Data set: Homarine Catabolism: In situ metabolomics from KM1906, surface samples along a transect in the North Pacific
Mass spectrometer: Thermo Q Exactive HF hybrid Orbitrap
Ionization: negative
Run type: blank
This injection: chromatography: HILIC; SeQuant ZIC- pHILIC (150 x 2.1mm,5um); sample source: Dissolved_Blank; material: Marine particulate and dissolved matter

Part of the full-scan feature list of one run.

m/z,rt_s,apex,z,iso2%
174.961,1310,4.8e4,-,-
115.039,1311,2.0e5,-,-
157.011,1311,1.0e5,-,-
392.863,1311,8.8e4,-,-
61.970,1311,7.0e4,-,-
206.163,1312,5.2e4,-,-
212.017,1314,1.5e5,-,-
135.035,1314,7.7e4,-,-
143.070,1314,5.5e4,-,-
158.016,1314,5.2e4,-,-
72.008,1315,8.7e4,-,-
154.061,1315,7.8e4,-,-
124.008,1315,6.3e4,-,-
157.051,1317,3.0e5,-,-
111.019,1317,1.9e5,-,-
99.019,1317,1.6e5,-,-
